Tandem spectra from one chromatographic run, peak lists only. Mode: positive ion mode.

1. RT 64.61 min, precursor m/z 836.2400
vs (over 60%): m/z 357.1160, 776.7147
s (25 to 60%): m/z 355.0936, 356.1272, 358.1152, 359.1121
m (5 to 25%): m/z 281.0667, 282.0682, 283.0903, 431.1292, 505.1642, 507.1904, 777.7126, 819.0837

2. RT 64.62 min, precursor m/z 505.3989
vs (over 60%): m/z 487.5201
m (5 to 25%): m/z 123.0521, 151.1338, 165.1617, 193.1799, 235.2723, 309.3617, 337.4106, 351.4330, 365.3720, 393.4614, 417.3677, 421.4861, 488.5392

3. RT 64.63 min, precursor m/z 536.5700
vs (over 60%): m/z 519.1573
s (25 to 60%): m/z 503.1998
m (5 to 25%): m/z 268.3320, 281.0772, 519.8281

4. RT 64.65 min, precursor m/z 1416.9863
vs (over 60%): m/z 1399.4165
s (25 to 60%): m/z 780.8287, 807.0570, 843.7499, 871.8289, 1291.2946, 1398.4081
m (5 to 25%): m/z 678.6189, 709.7306, 731.1205, 752.0931, 794.6700, 804.7942, 1358.6049

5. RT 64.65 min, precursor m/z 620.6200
vs (over 60%): m/z 250.2526, 251.2561, 265.2712
s (25 to 60%): m/z 252.2586, 264.2682, 602.6219
m (5 to 25%): m/z 239.2560, 266.2848, 268.2632, 269.2665, 282.2788, 283.2823, 354.3729, 592.6387

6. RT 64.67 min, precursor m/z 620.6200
vs (over 60%): m/z 602.7150
m (5 to 25%): m/z 250.2289, 251.2443, 252.2523, 264.2712, 265.2612, 266.2555, 590.7163, 592.7490, 601.7796
w (up to 5%): m/z 269.2777, 354.4160, 589.7477, 603.7108

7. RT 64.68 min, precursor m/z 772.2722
vs (over 60%): m/z 184.0729, 221.0839, 225.0424, 239.0944
s (25 to 60%): m/z 149.0446, 281.0504, 295.1025, 299.0610
m (5 to 25%): m/z 167.0550, 207.0317, 313.1131, 355.0692, 369.1209
w (up to 5%): m/z 227.0214

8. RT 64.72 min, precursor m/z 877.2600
vs (over 60%): m/z 184.0579
s (25 to 60%): m/z 735.7726, 817.5657, 818.8409, 859.9846
m (5 to 25%): m/z 185.0636, 552.5552, 602.6744, 691.7719, 694.7938, 736.7662, 833.6587, 834.7751, 858.8275

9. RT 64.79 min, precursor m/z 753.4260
vs (over 60%): m/z 379.4390
s (25 to 60%): m/z 361.4029, 736.5182
m (5 to 25%): m/z 340.0302, 378.7063, 392.3468, 393.3418, 696.6331, 697.7501, 734.8845, 735.8425
w (up to 5%): m/z 362.3425, 612.7362, 622.8445

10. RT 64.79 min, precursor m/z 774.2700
vs (over 60%): m/z 184.0728
s (25 to 60%): m/z 149.0445, 221.0838, 225.0423, 239.0943
m (5 to 25%): m/z 167.0550, 222.0842, 223.0803, 226.0424, 227.0385, 281.0504, 295.1022, 299.0607, 301.0580

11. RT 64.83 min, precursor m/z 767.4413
vs (over 60%): m/z 393.4174
s (25 to 60%): m/z 375.4264, 749.8795
m (5 to 25%): m/z 339.9900, 626.6154, 711.6559, 748.9241, 750.5635
w (up to 5%): m/z 586.7717, 625.6205, 636.7670, 693.7863, 710.6802, 723.5364

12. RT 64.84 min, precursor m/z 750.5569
vs (over 60%): m/z 184.0728
m (5 to 25%): m/z 185.0765, 186.0772, 361.2722, 387.2885
w (up to 5%): m/z 121.1007, 626.5830, 750.5564

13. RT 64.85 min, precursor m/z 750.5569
vs (over 60%): m/z 364.2747, 390.3440, 732.6516
s (25 to 60%): m/z 184.0512, 387.4020, 392.3481, 626.6959, 733.7968
m (5 to 25%): m/z 185.2110, 359.2731, 361.3563, 609.6569, 694.7201, 705.6464

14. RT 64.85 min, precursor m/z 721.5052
vs (over 60%): m/z 184.0729
m (5 to 25%): m/z 185.0767, 308.2934, 454.2213, 580.3629, 594.3769, 595.3823
w (up to 5%): m/z 327.0769, 328.0803, 453.2195, 467.2386, 468.2381, 593.3706

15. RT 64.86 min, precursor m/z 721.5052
vs (over 60%): m/z 594.5507, 702.7892, 703.8068
s (25 to 60%): m/z 184.0231, 580.5663, 593.4886
m (5 to 25%): m/z 454.3784, 455.5287, 579.5826, 581.5824, 595.4583, 606.7578, 685.8278, 704.7257

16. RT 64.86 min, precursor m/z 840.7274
vs (over 60%): m/z 184.0728
s (25 to 60%): m/z 657.6327
m (5 to 25%): m/z 146.9814, 207.9973, 656.6269, 781.6240
w (up to 5%): m/z 185.0764, 635.6563, 655.6284, 775.5424

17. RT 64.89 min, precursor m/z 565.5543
vs (over 60%): m/z 309.3711, 536.7209
s (25 to 60%): m/z 253.3024, 297.3497, 537.7178, 546.6885, 547.6676
m (5 to 25%): m/z 141.1216, 155.1955, 183.1854, 282.3059, 310.3663, 507.6109, 548.5825

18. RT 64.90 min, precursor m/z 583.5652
vs (over 60%): m/z 565.6277
s (25 to 60%): m/z 566.5883
m (5 to 25%): m/z 229.1585, 313.3081, 525.6616, 527.4333, 537.7012, 547.5339, 548.7197, 564.7161
w (up to 5%): m/z 191.1285, 247.2616, 282.3052, 536.8647

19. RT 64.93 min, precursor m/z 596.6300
vs (over 60%): m/z 578.7267, 579.6807
s (25 to 60%): m/z 267.2764, 268.2918, 296.3310, 324.3761, 560.6689, 561.6696
m (5 to 25%): m/z 201.1162, 295.3162, 297.3286, 340.3672, 538.6656, 577.7549

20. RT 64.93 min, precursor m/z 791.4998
vs (over 60%): m/z 184.0728
m (5 to 25%): m/z 95.0853, 185.0764, 186.0771, 264.2680, 322.0132, 668.6291
w (up to 5%): m/z 97.1010, 109.1010, 123.1162, 124.9994, 146.9816, 560.6122, 651.5272

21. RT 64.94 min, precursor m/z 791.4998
vs (over 60%): m/z 436.5229
s (25 to 60%): m/z 435.5157, 607.6642, 651.6516, 668.7721, 775.0166
m (5 to 25%): m/z 184.0907, 322.0529, 323.0202, 417.5051, 606.6912, 612.6957, 773.9982, 775.6599

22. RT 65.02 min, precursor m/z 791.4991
vs (over 60%): m/z 435.4635, 606.6618
s (25 to 60%): m/z 417.4527
m (5 to 25%): m/z 184.0486, 321.9924, 605.7347, 772.8335, 773.8040, 774.5421
w (up to 5%): m/z 185.0443, 605.0997, 607.5724, 650.7579, 747.5331

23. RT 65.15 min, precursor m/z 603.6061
vs (over 60%): m/z 585.7087
s (25 to 60%): m/z 252.2783
m (5 to 25%): m/z 253.2574, 379.3669, 393.3995, 407.4184, 421.4358, 435.4844, 449.4887, 463.4832, 477.5685, 505.6668, 519.5637, 567.6749

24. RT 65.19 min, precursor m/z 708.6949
vs (over 60%): m/z 650.7480, 691.7740
s (25 to 60%): m/z 632.7156, 651.7008, 652.5914, 690.8822
m (5 to 25%): m/z 184.0519, 409.4367, 581.4923, 603.6274, 621.8437, 663.5326, 673.8452, 690.0734

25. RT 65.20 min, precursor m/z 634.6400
vs (over 60%): m/z 616.7250
s (25 to 60%): m/z 264.3079, 265.2770, 615.7658
m (5 to 25%): m/z 266.2575, 282.2876, 283.3052, 603.7757, 604.7499
w (up to 5%): m/z 268.2994, 369.4516, 370.4115, 614.8528, 617.6512

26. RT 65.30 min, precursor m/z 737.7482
vs (over 60%): m/z 702.8083, 719.7021
s (25 to 60%): m/z 681.6566, 720.7384
m (5 to 25%): m/z 184.1708, 625.0010, 632.8956, 639.6592, 650.7684, 677.6615, 679.8674, 680.9722, 702.0530, 705.6759

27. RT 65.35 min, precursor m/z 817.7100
vs (over 60%): m/z 184.0385
m (5 to 25%): m/z 185.0078, 676.7472, 799.8412
w (up to 5%): m/z 185.9950, 799.1506

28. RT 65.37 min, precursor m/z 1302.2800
vs (over 60%): m/z 1284.3411
s (25 to 60%): m/z 673.8948, 677.6826, 697.5449, 1076.4526, 1178.5536, 1241.9900, 1285.3574
m (5 to 25%): m/z 651.6337, 674.6602, 678.9424, 825.7479, 1012.1075, 1238.5605

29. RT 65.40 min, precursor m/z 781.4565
vs (over 60%): m/z 407.4860
s (25 to 60%): m/z 764.3423
m (5 to 25%): m/z 340.0585, 406.8476
w (up to 5%): m/z 725.6219, 762.9847

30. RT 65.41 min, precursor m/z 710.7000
vs (over 60%): m/z 652.6890, 654.7014, 692.7711
s (25 to 60%): m/z 634.7449, 653.6331, 693.7725
m (5 to 25%): m/z 579.6779, 598.6389, 612.7645, 633.8190, 655.6425, 674.8054, 675.8114, 691.6956

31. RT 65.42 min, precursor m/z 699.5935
vs (over 60%): m/z 429.3174
s (25 to 60%): m/z 357.3174, 681.6637
m (5 to 25%): m/z 269.2326, 375.3086
w (up to 5%): m/z 385.3297, 447.3410, 680.9464, 682.3937

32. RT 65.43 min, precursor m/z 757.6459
vs (over 60%): m/z 184.0729
m (5 to 25%): m/z 146.9819, 739.7344
w (up to 5%): m/z 97.1013, 109.1012, 123.1171, 185.0771, 292.3545, 349.7771, 447.9110, 506.2525, 654.6939, 688.7647, 740.5300

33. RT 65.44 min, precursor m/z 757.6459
vs (over 60%): m/z 699.7383, 739.8187
s (25 to 60%): m/z 672.8577
m (5 to 25%): m/z 184.1097, 503.1582, 616.7714, 626.8511, 640.7867, 697.7847, 698.8101, 721.8345, 725.8315, 738.8585, 740.8925

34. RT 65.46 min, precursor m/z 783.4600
vs (over 60%): m/z 407.4380, 409.4599
s (25 to 60%): m/z 389.4157, 390.4387, 391.4489, 408.4060, 765.9376, 766.5676
m (5 to 25%): m/z 340.0478, 341.1245, 342.0753, 723.6946, 724.6411, 764.6830

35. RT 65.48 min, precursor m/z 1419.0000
vs (over 60%): m/z 814.6041, 934.0736, 1137.1636, 1238.1748, 1400.4342, 1401.4225
s (25 to 60%): m/z 438.2369, 683.8801, 686.9044, 704.7133, 753.8379, 1031.3386, 1383.2819, 1387.4059

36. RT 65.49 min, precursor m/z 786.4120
vs (over 60%): m/z 184.0387, 448.3979
s (25 to 60%): m/z 768.8168
m (5 to 25%): m/z 339.2831, 392.2824, 395.4035, 474.3676, 601.7131, 699.7249, 726.8925, 728.8833, 767.8713
w (up to 5%): m/z 364.3853, 645.7314

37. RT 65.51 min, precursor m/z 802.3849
vs (over 60%): m/z 184.0670, 661.7377
s (25 to 60%): m/z 784.9077
m (5 to 25%): m/z 184.8786, 742.8752, 783.9369
w (up to 5%): m/z 518.6912, 617.6865, 662.6989, 742.0139, 743.8812, 744.7566, 759.8412, 785.8350

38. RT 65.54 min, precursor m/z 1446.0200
vs (over 60%): m/z 871.5812
s (25 to 60%): m/z 853.5068, 873.5487
m (5 to 25%): m/z 575.7053, 717.5043, 827.5618, 843.5930, 845.4589, 847.5043, 872.6761, 881.5107, 897.6118, 899.7025, 1428.4028

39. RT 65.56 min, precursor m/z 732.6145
vs (over 60%): m/z 715.6725
m (5 to 25%): m/z 184.0443, 463.3307, 714.0612, 715.0612
w (up to 5%): m/z 445.2164, 591.6538, 716.3427

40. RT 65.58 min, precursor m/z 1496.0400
vs (over 60%): m/z 895.6266, 897.6906
s (25 to 60%): m/z 871.7429, 875.6173, 876.5990, 877.6720, 879.7296, 921.6246, 1215.8733, 1478.7540
m (5 to 25%): m/z 898.6521, 903.6940, 919.3827, 1478.0874

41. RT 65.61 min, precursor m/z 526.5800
vs (over 60%): m/z 507.8073
m (5 to 25%): m/z 508.7750

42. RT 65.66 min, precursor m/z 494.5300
vs (over 60%): m/z 439.2646
s (25 to 60%): m/z 476.4817
m (5 to 25%): m/z 477.5222

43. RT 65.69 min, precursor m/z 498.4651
vs (over 60%): m/z 498.4660
w (up to 5%): m/z 268.2997, 269.3029, 297.3345, 479.5378, 483.4380

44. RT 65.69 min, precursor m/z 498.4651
vs (over 60%): m/z 479.6655
s (25 to 60%): m/z 480.5576

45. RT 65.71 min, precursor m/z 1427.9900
vs (over 60%): m/z 851.6451, 1410.4208
s (25 to 60%): m/z 575.5350, 576.7395, 788.1072, 818.0262, 825.8135, 850.3556, 853.7367, 1240.1542
m (5 to 25%): m/z 789.0234, 852.7583, 1246.1763, 1394.2911

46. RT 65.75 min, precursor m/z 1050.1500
vs (over 60%): m/z 525.5791
s (25 to 60%): m/z 524.5758, 526.5825
w (up to 5%): m/z 268.2992, 296.3302

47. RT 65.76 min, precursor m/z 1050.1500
vs (over 60%): m/z 525.7005
s (25 to 60%): m/z 524.7993, 526.6290
w (up to 5%): m/z 527.4098

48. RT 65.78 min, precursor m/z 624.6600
vs (over 60%): m/z 606.8035
s (25 to 60%): m/z 267.2964, 268.3253, 324.3973, 605.7896
m (5 to 25%): m/z 269.3377, 301.3636, 325.3675, 357.4007, 588.7654, 590.7432

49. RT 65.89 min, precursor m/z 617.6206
vs (over 60%): m/z 599.7119
m (5 to 25%): m/z 266.2696, 267.3218, 309.2921, 323.3195, 337.3405, 365.3680, 379.3869, 393.4362, 407.4462, 421.4453, 435.4529, 449.5194, 561.6279

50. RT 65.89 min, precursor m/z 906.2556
vs (over 60%): m/z 149.0445, 221.0838, 225.0424, 285.0088, 299.0609, 359.0275
s (25 to 60%): m/z 184.0729, 239.0943, 281.0504, 341.0168, 355.0691
m (5 to 25%): m/z 167.0550, 344.9758, 400.9838

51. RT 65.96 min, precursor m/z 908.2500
vs (over 60%): m/z 149.0446, 221.0839, 299.0609, 355.0692, 359.0276
s (25 to 60%): m/z 225.0424, 239.0943, 281.0504, 285.0089, 341.0169, 356.0696, 357.0669, 360.0280, 361.0251

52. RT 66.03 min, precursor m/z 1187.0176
vs (over 60%): m/z 583.6418, 584.6135, 604.6224, 1155.1526, 1169.0797
s (25 to 60%): m/z 560.4319, 563.4355, 578.3563, 582.5129, 627.6018, 874.8970, 1127.4656, 1143.2762, 1169.9991

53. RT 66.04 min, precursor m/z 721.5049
vs (over 60%): m/z 184.0495, 702.8204, 703.8008
s (25 to 60%): m/z 397.4293, 704.8665
m (5 to 25%): m/z 184.9617, 550.7654, 580.5859, 594.5265, 606.7810, 660.7568, 662.8948, 663.7948, 686.8855

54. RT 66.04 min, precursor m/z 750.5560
vs (over 60%): m/z 184.0728
m (5 to 25%): m/z 185.0766, 186.0774, 361.2714, 387.2886, 626.5825
w (up to 5%): m/z 93.0701, 95.0852, 119.0857, 124.9996, 359.2549

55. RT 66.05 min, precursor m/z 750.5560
vs (over 60%): m/z 364.3209, 390.3547, 732.7581
s (25 to 60%): m/z 184.0684, 361.3893, 387.3483, 392.3470, 609.7003, 733.8801
m (5 to 25%): m/z 185.1301, 359.3341, 626.7122, 694.7638, 731.9155

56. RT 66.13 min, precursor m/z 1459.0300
vs (over 60%): m/z 868.0031, 885.4088, 1440.7655, 1441.5396
s (25 to 60%): m/z 835.7750, 841.3535, 850.9965, 851.8578, 857.9260, 859.6583, 871.3037, 882.6586, 1191.8962, 1230.0874

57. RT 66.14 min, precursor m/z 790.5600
vs (over 60%): m/z 605.6450
s (25 to 60%): m/z 184.0297
m (5 to 25%): m/z 184.9941, 606.3029, 649.6165, 771.8621, 772.8376
w (up to 5%): m/z 604.7704, 747.6497, 773.8748

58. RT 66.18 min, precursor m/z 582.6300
vs (over 60%): m/z 563.7359, 564.6765
s (25 to 60%): m/z 300.3523, 301.3384, 565.6414
m (5 to 25%): m/z 272.3232, 273.3135, 298.3337, 328.3865, 329.3948, 523.4789, 524.5008, 527.5298, 547.7238

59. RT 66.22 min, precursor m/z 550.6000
vs (over 60%): m/z 294.3154, 296.3307, 300.3259, 532.5839
s (25 to 60%): m/z 284.2945, 495.2646, 533.5856
m (5 to 25%): m/z 95.0856

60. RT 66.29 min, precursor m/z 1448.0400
vs (over 60%): m/z 847.5342, 873.6498, 875.6893
s (25 to 60%): m/z 573.6185, 601.6361, 849.6736, 853.6738, 855.6127, 871.5142
m (5 to 25%): m/z 575.6165, 599.7137, 846.5426, 848.6764, 1430.3975

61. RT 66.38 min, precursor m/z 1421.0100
vs (over 60%): m/z 1403.2220
s (25 to 60%): m/z 714.7788, 795.8602, 812.7562, 830.4751, 845.2742, 995.0449, 1183.4681, 1203.2487, 1358.7675, 1362.4734, 1374.6516, 1384.4229, 1402.4474

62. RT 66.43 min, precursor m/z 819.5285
vs (over 60%): m/z 445.5189, 463.5169
m (5 to 25%): m/z 184.0611, 322.0419, 634.7523, 800.9369, 801.9182, 802.6882
w (up to 5%): m/z 185.0284, 347.3709, 633.7527, 678.7670, 759.7462, 760.8193

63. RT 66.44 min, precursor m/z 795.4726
vs (over 60%): m/z 421.4552
s (25 to 60%): m/z 403.4489, 739.7012, 777.8190, 778.6445
m (5 to 25%): m/z 183.9803, 264.2388, 340.0888, 614.7242, 615.7869, 654.7119, 735.7410, 736.7024, 776.8074

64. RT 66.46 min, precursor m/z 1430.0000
vs (over 60%): m/z 853.7648, 1369.9194, 1412.2848
s (25 to 60%): m/z 578.6167, 579.7563, 580.6881, 821.6680, 852.7454, 854.6926, 888.1135, 1175.2366, 1372.4995, 1398.2759
m (5 to 25%): m/z 824.8340

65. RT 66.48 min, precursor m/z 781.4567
vs (over 60%): m/z 407.4541
s (25 to 60%): m/z 389.4658, 763.9636
m (5 to 25%): m/z 340.0312, 721.6238, 722.6857, 725.7643, 762.8425, 764.6425
w (up to 5%): m/z 392.4312, 393.3929, 640.7308, 656.7625, 746.8875

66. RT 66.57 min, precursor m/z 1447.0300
vs (over 60%): m/z 871.7236, 873.6351, 1429.4200
s (25 to 60%): m/z 844.7888, 846.6079, 853.9775, 872.4407, 881.8092, 976.8663, 1178.8641, 1213.7195, 1307.1490, 1327.4421, 1428.2072

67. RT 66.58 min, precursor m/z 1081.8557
vs (over 60%): m/z 473.3491
m (5 to 25%): m/z 184.0728, 445.3181, 471.3320, 474.3515, 501.3831
w (up to 5%): m/z 106.8942, 234.2341, 456.3246, 470.3344, 470.4456, 475.3546, 546.0495, 982.9061

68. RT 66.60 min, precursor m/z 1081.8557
vs (over 60%): m/z 473.4471, 1064.1676
s (25 to 60%): m/z 445.4209, 1050.0144, 1063.2819
m (5 to 25%): m/z 471.5413, 474.5273, 475.5771, 505.5810, 605.7040, 606.7858, 781.7401, 1021.9257, 1024.1434

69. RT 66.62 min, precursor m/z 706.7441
vs (over 60%): m/z 184.0455, 688.8163
s (25 to 60%): m/z 689.8583
m (5 to 25%): m/z 184.7804, 369.4110, 565.6635, 579.5145, 580.4880, 646.8273, 648.8267, 670.7467, 671.8373, 672.8282, 687.9178

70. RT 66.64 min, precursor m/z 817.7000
vs (over 60%): m/z 184.0260
s (25 to 60%): m/z 799.8329
m (5 to 25%): m/z 184.9879, 186.1270, 676.6788, 757.8597, 799.1245
w (up to 5%): m/z 632.7994, 759.8326, 761.7913, 800.7379

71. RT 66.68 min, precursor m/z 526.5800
vs (over 60%): m/z 507.7863
m (5 to 25%): m/z 508.7728

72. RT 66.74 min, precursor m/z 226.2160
vs (over 60%): m/z 167.1806
s (25 to 60%): m/z 86.0982, 150.1949, 166.1575, 208.2161
m (5 to 25%): m/z 122.0979, 123.1532, 168.1188, 209.1982
w (up to 5%): m/z 99.1348, 155.1825, 184.1476, 193.2365

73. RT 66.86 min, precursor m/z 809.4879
vs (over 60%): m/z 435.4535
s (25 to 60%): m/z 417.4655
m (5 to 25%): m/z 339.9894, 792.3763
w (up to 5%): m/z 184.0795, 750.7677, 790.9762

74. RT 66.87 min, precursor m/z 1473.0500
vs (over 60%): m/z 849.7114, 871.5157, 898.6990, 1454.8282
s (25 to 60%): m/z 853.6614, 854.7339, 864.8457, 868.8910, 872.7612, 873.6165, 876.7544, 899.6973, 900.6489, 1413.2991

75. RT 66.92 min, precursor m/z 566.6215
vs (over 60%): m/z 300.3706, 549.6730
s (25 to 60%): m/z 282.3321, 548.8084
m (5 to 25%): m/z 267.2825, 281.3174, 298.3434, 299.3287, 309.3769, 310.3606, 327.3598, 328.3754, 370.4167, 547.7235

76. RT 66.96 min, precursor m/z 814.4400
vs (over 60%): m/z 184.0262
s (25 to 60%): m/z 629.6185, 795.8521, 796.8400, 797.7445
m (5 to 25%): m/z 185.0108, 392.3275, 423.3679, 476.4346, 521.4961, 543.5143, 569.5680, 673.5165, 754.8695

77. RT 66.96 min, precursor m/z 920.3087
vs (over 60%): m/z 184.0728, 221.0837, 225.0423, 239.0942
s (25 to 60%): m/z 149.0445, 281.0504, 295.1022, 299.0608
m (5 to 25%): m/z 167.0550, 207.0316, 313.1125, 355.0690, 369.1205
w (up to 5%): m/z 209.0110

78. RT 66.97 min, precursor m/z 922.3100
vs (over 60%): m/z 184.0728, 225.0423
s (25 to 60%): m/z 149.0444, 221.0837, 239.0942, 299.0607
m (5 to 25%): m/z 167.0547, 222.0840, 223.0808, 226.0420, 227.0379, 240.0952, 281.0501, 300.0612

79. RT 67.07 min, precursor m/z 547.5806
vs (over 60%): m/z 529.6628
s (25 to 60%): m/z 474.4970, 530.5866
m (5 to 25%): m/z 151.0782, 193.1306, 295.2859, 309.3491, 365.4288, 379.4225, 393.4630, 407.5012, 435.5175, 463.5147, 477.5644

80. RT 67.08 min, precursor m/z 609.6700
vs (over 60%): m/z 355.1550
s (25 to 60%): m/z 590.8454, 591.7865
m (5 to 25%): m/z 281.1104, 371.1838, 563.7670, 577.4390, 592.8073
w (up to 5%): m/z 221.1074, 267.1674, 538.7714, 553.6132

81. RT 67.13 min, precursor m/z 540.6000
vs (over 60%): m/z 540.5983
m (5 to 25%): m/z 521.5853
w (up to 5%): m/z 282.3152, 283.3188, 296.3305, 297.3341, 522.5879

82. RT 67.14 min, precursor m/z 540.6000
vs (over 60%): m/z 521.7873
m (5 to 25%): m/z 522.7920

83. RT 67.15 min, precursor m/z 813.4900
vs (over 60%): m/z 184.0640
s (25 to 60%): m/z 795.9210
m (5 to 25%): m/z 436.6711, 628.1981, 628.8276, 726.8042, 751.9830, 753.9303, 754.7926, 795.1793, 796.8130
w (up to 5%): m/z 208.1110, 606.7685, 715.8483

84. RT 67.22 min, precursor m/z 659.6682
vs (over 60%): m/z 641.7907
m (5 to 25%): m/z 323.3543, 337.3825, 365.4436, 393.4240, 407.4598, 421.4395, 435.5195, 491.6000, 601.6858, 613.9377, 623.8408, 640.8574, 642.8007

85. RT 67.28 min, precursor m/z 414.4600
vs (over 60%): m/z 358.4151
m (5 to 25%): m/z 359.0174
w (up to 5%): m/z 414.4644

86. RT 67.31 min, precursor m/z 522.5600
vs (over 60%): m/z 504.4756
s (25 to 60%): m/z 505.4940

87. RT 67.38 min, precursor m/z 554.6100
vs (over 60%): m/z 535.8946
m (5 to 25%): m/z 536.7803
w (up to 5%): m/z 298.2029

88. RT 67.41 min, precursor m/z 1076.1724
vs (over 60%): m/z 524.5757, 525.5793, 552.6066, 553.6099
s (25 to 60%): m/z 296.3304
m (5 to 25%): m/z 268.2993, 297.3337, 534.5969
w (up to 5%): m/z 269.3025, 300.3256, 506.5651, 507.5688, 535.5991, 538.5915

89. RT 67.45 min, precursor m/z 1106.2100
vs (over 60%): m/z 553.6096
s (25 to 60%): m/z 552.6062, 554.6128
w (up to 5%): m/z 296.3300, 297.3336

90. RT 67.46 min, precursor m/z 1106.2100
vs (over 60%): m/z 553.7885
s (25 to 60%): m/z 552.8605, 554.7500

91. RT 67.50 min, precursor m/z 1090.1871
vs (over 60%): m/z 538.5909, 552.6064
s (25 to 60%): m/z 296.3304
m (5 to 25%): m/z 282.3148, 520.5804, 534.5967, 539.5943, 553.6097
w (up to 5%): m/z 297.3336, 300.3252

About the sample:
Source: Homo sapiens
MS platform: LTQ Orbitrap Velos
Preparation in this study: MPLEx chloroform/methanol extraction of cells, lipid (organic) phase dried; LC-MS/MS lipidomics in positive mode on a C18 HSS T3 column, LTQ Orbitrap Velos.
Time: 48 h
Material: primary lung fibroblasts
Treatment: icMERS-CoV infection
Method: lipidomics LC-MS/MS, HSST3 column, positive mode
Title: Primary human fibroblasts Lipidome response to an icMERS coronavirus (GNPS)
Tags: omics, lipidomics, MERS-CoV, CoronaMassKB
